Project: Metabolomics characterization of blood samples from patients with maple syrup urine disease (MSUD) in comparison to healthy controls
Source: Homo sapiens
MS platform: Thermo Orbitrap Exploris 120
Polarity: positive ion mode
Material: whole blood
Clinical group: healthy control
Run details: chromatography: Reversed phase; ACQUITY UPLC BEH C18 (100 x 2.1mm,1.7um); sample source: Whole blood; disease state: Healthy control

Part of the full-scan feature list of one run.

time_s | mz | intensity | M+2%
26 | 400.9388 | 1.2e6 | -
26 | 250.9387 | 1.0e6 | -
26 | 416.9164 | 8.6e5 | 41
26 | 116.0708 | 7.4e5 | -
26 | 130.0864 | 6.6e5 | -
26 | 398.9057 | 5.9e5 | 30
26 | 442.8784 | 5.3e5 | -
26 | 364.9190 | 5.1e5 | -
26 | 332.9640 | 4.1e5 | -
26 | 426.9010 | 3.4e5 | -
26 | 512.8865 | 3.2e5 | 58
26 | 194.9813 | 3.1e5 | -
26 | 382.9284 | 2.7e5 | -
26 | 312.9206 | 2.6e5 | -
26 | 262.9561 | 2.2e5 | -
26 | 458.8558 | 2.0e5 | -
26 | 484.8914 | 1.9e5 | -
26 | 496.9090 | 1.5e5 | -
26 | 497.9095 | 1.4e5 | -
26 | 231.2179 | 1.3e5 | -
26 | 558.8565 | 1.3e5 | -
26 | 425.2147 | 3.3e5 | -
26 | 215.0877 | 2.4e5 | -
26 | 460.8893 | 2.1e5 | -
26 | 432.8941 | 1.4e5 | -
26 | 231.0652 | 1.2e5 | -
26 | 268.9605 | 8.3e5 | -
26 | 284.9340 | 7.1e5 | 36
26 | 350.8853 | 4.3e5 | -
26 | 266.9276 | 3.8e5 | -
26 | 352.8826 | 3.1e5 | -
26 | 300.9119 | 3.1e5 | -
26 | 436.8736 | 3.0e5 | -
26 | 136.9697 | 2.5e5 | -
26 | 266.9237 | 2.3e5 | -
26 | 284.9382 | 2.3e5 | -
26 | 420.8973 | 2.1e5 | -
26 | 270.9579 | 2.0e5 | -
26 | 250.9498 | 1.9e5 | -
26 | 398.9185 | 1.7e5 | -
26 | 368.8607 | 1.4e5 | -
26 | 414.8935 | 1.4e5 | -
26 | 382.8402 | 1.1e5 | -
27 | 502.8346 | 1.0e6 | 48
27 | 334.9109 | 8.9e5 | 28
27 | 486.8603 | 6.6e5 | -
27 | 418.8730 | 6.0e5 | -
27 | 434.8501 | 5.9e5 | -
27 | 366.8622 | 5.7e5 | -
27 | 402.8984 | 4.5e5 | -
27 | 154.9802 | 4.4e5 | -
27 | 350.8890 | 4.3e5 | -
27 | 450.8242 | 3.8e5 | -
27 | 220.9345 | 3.6e5 | -
27 | 152.9471 | 3.6e5 | -
27 | 282.9011 | 3.2e5 | -
27 | 602.7729 | 3.0e5 | -
27 | 318.9373 | 3.0e5 | -
27 | 187.1917 | 2.5e5 | -
27 | 420.8702 | 2.5e5 | -
27 | 588.7940 | 2.4e5 | -
27 | 436.8462 | 2.3e5 | -
27 | 168.9211 | 1.8e5 | -
27 | 536.7842 | 1.2e5 | -
27 | 518.8094 | 8.7e5 | 48
27 | 204.9570 | 6.3e5 | -
27 | 220.9309 | 5.8e5 | -
27 | 586.7976 | 5.0e5 | -
27 | 570.8227 | 4.9e5 | -
27 | 324.8622 | 4.6e5 | -
27 | 654.7845 | 4.5e5 | -
27 | 424.8931 | 3.9e5 | -
27 | 738.7460 | 3.6e5 | -
27 | 638.8098 | 3.4e5 | -
27 | 534.7868 | 3.4e5 | -
27 | 722.7721 | 3.1e5 | -
27 | 470.8865 | 2.6e5 | -
27 | 554.8481 | 2.6e5 | -
27 | 740.7445 | 2.0e5 | -
27 | 572.8196 | 1.9e5 | -
27 | 254.8806 | 1.7e5 | -
27 | 706.7981 | 1.6e5 | -
27 | 672.7577 | 1.5e5 | -
27 | 640.8077 | 1.4e5 | -
27 | 550.7633 | 1.3e5 | -
27 | 404.8278 | 1.4e6 | 37
27 | 440.8670 | 1.4e6 | 26
27 | 441.1886 | 1.0e6 | -
27 | 252.8824 | 9.8e5 | -
27 | 572.7533 | 6.4e5 | -
27 | 592.8164 | 6.0e5 | -
27 | 356.9057 | 5.9e5 | -
27 | 420.8052 | 5.9e5 | -
27 | 338.8419 | 5.7e5 | -
27 | 298.1874 | 5.0e5 | -
27 | 272.9444 | 4.0e5 | -
27 | 670.7591 | 3.9e5 | -
27 | 642.7369 | 3.2e5 | -
27 | 822.7080 | 2.2e5 | -
27 | 576.8422 | 2.1e5 | -
27 | 422.8033 | 2.0e5 | -
27 | 185.0420 | 1.7e5 | -
27 | 556.7778 | 1.5e6 | 38
27 | 488.7910 | 1.4e6 | -
27 | 608.7907 | 1.2e6 | 41
27 | 524.8288 | 1.2e6 | 34
27 | 624.7650 | 1.1e6 | 40
27 | 692.7523 | 9.6e5 | 49
27 | 640.7398 | 8.6e5 | -
27 | 708.7269 | 8.5e5 | -
27 | 676.7780 | 7.3e5 | 42
27 | 760.7399 | 6.6e5 | 48
27 | 776.7147 | 5.9e5 | -
27 | 490.7876 | 5.3e5 | -
27 | 508.8547 | 5.1e5 | -
27 | 792.6888 | 4.7e5 | -
27 | 710.7244 | 4.1e5 | -
27 | 724.7014 | 3.9e5 | -
27 | 844.7013 | 3.9e5 | -
27 | 828.7273 | 3.7e5 | -
27 | 660.8038 | 3.6e5 | -
27 | 860.6760 | 3.6e5 | -
27 | 778.7119 | 3.6e5 | -
27 | 309.1251 | 3.5e5 | -
27 | 762.7033 | 3.3e5 | -
27 | 754.7193 | 3.3e5 | -
27 | 744.7653 | 3.1e5 | -
27 | 656.7146 | 3.1e5 | -
27 | 504.7666 | 3.1e5 | -
27 | 726.7001 | 2.7e5 | -
27 | 574.7505 | 2.5e5 | -
27 | 84.9113 | 2.5e5 | -
27 | 794.6861 | 2.4e5 | -
27 | 476.8107 | 2.3e5 | -
27 | 868.6959 | 2.1e5 | -
27 | 788.7102 | 2.0e5 | -
27 | 838.6798 | 1.9e5 | -
27 | 830.7261 | 1.9e5 | -
27 | 812.7522 | 1.9e5 | -
27 | 686.7323 | 1.8e5 | -
27 | 746.7643 | 1.6e5 | -
27 | 460.8370 | 1.2e5 | -
28 | 730.7203 | 1.2e6 | -
28 | 542.7313 | 1.2e6 | -
28 | 630.7848 | 1.2e6 | -
28 | 344.8588 | 1.1e6 | -
28 | 678.7068 | 1.1e6 | -
28 | 462.8618 | 1.1e6 | -
28 | 546.8233 | 1.1e6 | -
28 | 714.7461 | 1.0e6 | -
28 | 174.9380 | 1.0e6 | -
28 | 746.6941 | 9.4e5 | 50
28 | 610.7188 | 9.1e5 | -
28 | 596.7431 | 8.3e5 | -
28 | 814.6818 | 7.6e5 | -
28 | 798.7075 | 7.5e5 | -
28 | 648.7566 | 7.4e5 | -
28 | 460.7677 | 6.9e5 | -
28 | 544.7296 | 6.6e5 | -
28 | 732.7182 | 6.5e5 | -
28 | 564.7947 | 6.4e5 | -
28 | 680.7050 | 5.5e5 | -
28 | 698.7722 | 5.3e5 | -
28 | 830.6564 | 5.2e5 | -
28 | 278.8695 | 5.1e5 | -
28 | 782.7338 | 4.6e5 | -
28 | 378.9002 | 4.2e5 | -
28 | 612.7169 | 4.1e5 | -
28 | 800.7059 | 3.6e5 | -
28 | 816.6801 | 3.6e5 | -
28 | 882.6695 | 3.4e5 | -
28 | 632.7823 | 3.4e5 | -
28 | 530.7532 | 3.4e5 | -
28 | 762.6694 | 3.4e5 | -
28 | 376.8066 | 3.3e5 | -
28 | 530.8494 | 3.2e5 | -
28 | 446.7918 | 3.2e5 | -
28 | 514.7793 | 2.8e5 | -
28 | 276.9964 | 2.6e5 | -
28 | 374.9734 | 2.5e5 | -
28 | 360.9577 | 2.4e5 | -
28 | 770.6904 | 2.1e5 | -
28 | 106.9508 | 1.4e6 | -
28 | 90.9768 | 1.1e6 | -
28 | 374.8086 | 1.0e6 | -
28 | 209.0089 | 8.4e5 | -
28 | 294.8435 | 7.5e5 | -
28 | 226.9515 | 6.1e5 | -
28 | 704.7163 | 5.1e5 | -
28 | 310.9128 | 4.8e5 | -
28 | 328.8850 | 4.1e5 | -
28 | 158.9641 | 3.9e5 | -
28 | 772.7028 | 2.7e5 | -
28 | 166.9507 | 2.2e5 | -
28 | 210.8821 | 2.2e5 | -
28 | 658.7144 | 2.2e5 | -
28 | 498.8057 | 1.5e5 | -
28 | 756.7235 | 1.3e5 | -
28 | 516.7285 | 1.5e6 | -
28 | 518.7261 | 1.3e6 | -
